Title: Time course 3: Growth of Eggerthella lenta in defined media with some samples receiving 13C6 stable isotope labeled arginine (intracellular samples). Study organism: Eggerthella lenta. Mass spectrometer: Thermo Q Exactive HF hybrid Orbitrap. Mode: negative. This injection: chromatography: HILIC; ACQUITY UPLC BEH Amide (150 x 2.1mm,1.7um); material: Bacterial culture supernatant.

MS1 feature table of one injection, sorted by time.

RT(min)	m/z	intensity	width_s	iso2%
5.34	112.0405	1.1e4	36	-
5.34	100.0405	1.0e4	93	-
5.34	117.0558	7.8e3	20	-
5.35	130.8751	9.2e3	17	-
5.35	216.8179	7.6e3	8	-
5.37	161.0456	2.1e4	98	-
5.37	110.0248	1.0e4	12	-
5.37	238.8701	9.6e3	58	-
5.37	316.8749	9.6e3	12	-
5.37	189.8892	8.4e3	5	-
5.39	212.0203	2.2e4	23	-
5.39	118.0299	9.0e3	11	-
5.39	160.8058	8.6e3	11	-
5.39	256.8935	8.2e3	12	-
5.40	187.8130	3.1e4	11	-
5.40	189.8544	2.7e4	5	-
5.40	190.8813	2.3e4	14	-
5.40	112.9642	2.1e4	23	-
5.40	271.9216	2.0e4	34	-
5.40	189.8105	1.9e4	23	-
5.40	207.0512	1.7e4	39	-
5.40	146.9328	1.6e4	9	-
5.40	136.8943	9.0e3	8	-
5.40	375.8447	8.7e3	14	-
5.40	228.1356	8.3e3	11	-
5.40	417.8553	7.1e3	11	-
5.41	387.8431	1.9e4	34	-
5.41	156.0303	1.6e4	57	-
5.41	100.9050	1.1e4	21	-
5.41	117.0213	1.0e4	13	-
5.41	316.9094	9.9e3	7	-
5.41	112.0234	8.3e3	7	-
5.42	187.8513	1.7e4	6	-
5.42	240.8710	1.1e4	56	-
5.42	374.8172	1.0e4	55	-
5.42	157.0983	1.0e4	7	-
5.42	342.8777	7.5e3	11	-
5.42	345.8192	7.4e3	13	-
5.42	268.8660	7.2e3	5	-
5.42	292.8703	7.1e3	10	-
5.44	192.8904	7.5e3	10	-
5.45	116.9959	1.1e4	36	-
5.45	202.9398	1.0e4	33	-
5.45	62.9854	8.8e3	42	-
5.45	158.0458	7.8e3	6	-
5.46	189.8661	1.5e4	17	-
5.46	136.8942	7.5e3	4	-
5.46	150.0019	7.2e3	12	-
5.47	214.0810	1.4e4	16	-
5.47	165.0751	1.2e4	95	-
5.47	305.8611	9.2e3	5	-
5.53	124.9840	6.8e4	11	-
5.53	212.1340	2.2e4	13	-
5.53	190.9789	1.9e4	16	-
5.53	146.9714	1.6e4	7	-
5.53	189.9079	1.6e4	9	-
5.53	117.0432	1.1e4	16	-
5.53	128.0627	1.1e4	16	-
5.53	186.9341	9.0e3	32	-
5.53	213.0877	8.7e3	5	-
5.54	114.0561	2.2e4	65	-
5.54	248.0801	1.8e4	7	-
5.54	212.0635	1.4e4	20	-
5.54	132.8959	1.1e4	79	-
5.54	287.7986	9.5e3	7	-
5.54	307.8964	8.5e3	21	-
5.54	136.8941	8.5e3	8	-
5.54	231.9387	7.5e3	4	-
5.55	124.9840	7.4e4	14	-
5.55	190.9181	1.2e4	12	-
5.56	90.9883	4.7e4	6	-
5.57	112.9899	1.4e4	13	-
5.59	140.9861	5.7e4	5	-
5.59	160.8806	9.9e3	16	-
5.59	165.8366	7.2e3	8	-
5.60	175.9814	2.9e4	29	-
5.60	147.9630	1.1e4	17	-
5.60	124.8857	7.5e3	11	-
5.61	192.9109	2.5e4	61	-
5.61	390.8710	7.6e3	18	-
5.63	148.9702	1.7e4	27	-
5.63	250.8845	7.7e3	19	-
5.63	484.7910	7.4e3	5	-
5.64	95.0252	8.6e3	24	-
5.64	183.0824	7.7e3	9	-
5.65	190.8789	2.0e4	44	-
5.65	162.8009	1.2e4	39	-
5.65	100.9051	1.1e4	13	-
5.65	316.8332	1.0e4	9	-
5.65	112.0404	1.0e4	64	-
5.65	400.7920	8.0e3	8	-
5.65	342.8532	7.4e3	12	-
5.66	486.7668	2.5e4	121	-
5.66	210.0596	8.6e3	14	-
5.66	377.8137	7.3e3	30	-
5.68	165.8918	3.0e4	41	-
5.68	354.8436	1.2e4	25	-
5.68	302.8991	9.8e3	20	-
5.68	216.8833	9.4e3	5	-
5.68	192.8557	8.9e3	8	-
5.69	140.9861	5.7e4	7	-
5.69	187.9107	2.0e4	5	-
5.69	236.9009	2.0e4	64	-
5.69	357.8807	1.9e4	35	-
5.69	214.8210	1.7e4	14	-
5.69	187.8709	1.7e4	12	-
5.69	128.0717	1.5e4	104	-
5.69	128.0086	1.1e4	58	-
5.69	158.0460	9.6e3	7	-
5.69	84.9908	8.7e3	14	-
5.69	198.8904	8.1e3	7	-
5.70	406.8281	9.9e3	8	-
5.70	211.8791	8.2e3	19	-
5.70	269.8454	8.0e3	11	-
5.71	214.9365	1.8e4	14	-
5.71	146.9719	1.7e4	21	-
5.71	146.9987	1.4e4	24	-
5.71	299.8663	8.8e3	11	-
5.71	203.9368	7.9e3	18	-
5.71	185.0933	7.1e3	28	-
5.73	264.9475	3.0e4	67	-
5.73	167.8890	2.1e4	43	-
5.73	187.8699	1.9e4	19	-
5.73	190.8821	1.7e4	12	-
5.73	112.9646	1.6e4	12	-
5.73	116.0124	1.0e4	79	-
5.73	136.0404	8.1e3	19	-
5.73	186.0773	8.0e3	8	-
5.74	145.9236	8.2e3	6	-
5.74	213.0876	7.5e3	12	-
5.74	257.9133	7.1e3	5	-
5.75	187.8533	1.5e4	13	-
5.75	159.0664	9.4e3	28	-
5.75	173.0819	8.4e3	8	-
5.75	142.8686	7.5e3	8	-
5.76	146.9414	1.2e4	9	-
5.76	171.8713	7.2e3	5	-
5.78	140.9861	6.3e4	5	-
5.78	100.9048	1.0e4	7	-
5.78	110.0248	8.7e3	18	-
5.78	254.9188	8.2e3	40	-
5.78	231.9387	7.9e3	7	-
5.79	101.9809	2.6e4	68	-
5.79	160.8060	1.5e4	11	-
5.79	146.9691	1.3e4	27	-
5.79	117.0213	1.3e4	23	-
5.79	143.0350	1.1e4	17	-
5.79	116.0373	1.1e4	18	-
5.79	375.8164	1.0e4	12	-
5.79	128.0377	1.0e4	8	-
5.79	118.0299	1.0e4	48	-
5.79	182.9887	9.4e3	10	-
5.79	476.7382	7.6e3	17	-
5.80	124.9840	6.7e4	7	-
5.80	279.8568	1.9e4	8	-
5.80	214.8242	1.6e4	25	-
5.80	146.9058	1.4e4	42	-
5.80	338.8410	1.2e4	96	-
5.80	171.0664	1.0e4	20	-
5.80	117.0558	1.0e4	18	-
5.80	113.0244	9.3e3	9	-
5.80	342.8776	8.9e3	20	-
5.80	260.9161	8.0e3	5	-
5.80	268.8661	7.9e3	29	-
5.82	364.8726	2.1e4	78	-
5.82	265.1481	1.4e4	40	-
5.82	112.0517	1.1e4	54	-
5.82	157.0983	9.3e3	10	-
5.82	242.1764	9.2e3	11	-
5.82	134.9145	7.1e3	12	-
5.83	340.8359	6.0e4	115	-
5.83	112.9875	2.3e4	12	-
5.83	209.8819	1.2e4	32	-
5.83	168.9867	1.2e4	14	-
5.83	118.9269	1.1e4	54	-
5.83	103.0401	1.1e4	70	-
5.83	407.8267	9.4e3	9	-
5.83	316.9093	8.3e3	5	-
5.83	186.1138	8.2e3	27	-
5.84	190.9787	1.6e4	7	-
5.84	116.0582	9.3e3	67	-
5.84	125.0356	7.7e3	17	-
5.85	187.9103	2.7e4	7	-
5.85	212.1342	2.0e4	15	-
5.85	131.0907	1.4e4	158	-
5.85	146.9999	1.2e4	7	-
5.85	417.8550	9.7e3	3	-
5.85	91.0302	8.8e3	26	-
5.85	175.9207	8.4e3	13	-
5.85	117.0436	8.1e3	6	-
5.85	200.0931	7.6e3	20	-
5.85	389.8111	7.4e3	6	-
5.87	140.9862	7.0e4	15	-
5.87	91.0201	5.1e4	17	-
5.87	214.9396	1.7e4	14	-
5.87	216.8836	1.2e4	19	-
5.87	191.8628	9.7e3	31	-
5.87	127.0149	9.5e3	9	-
5.88	91.0082	2.0e4	6	-
5.88	100.9048	1.0e4	11	-
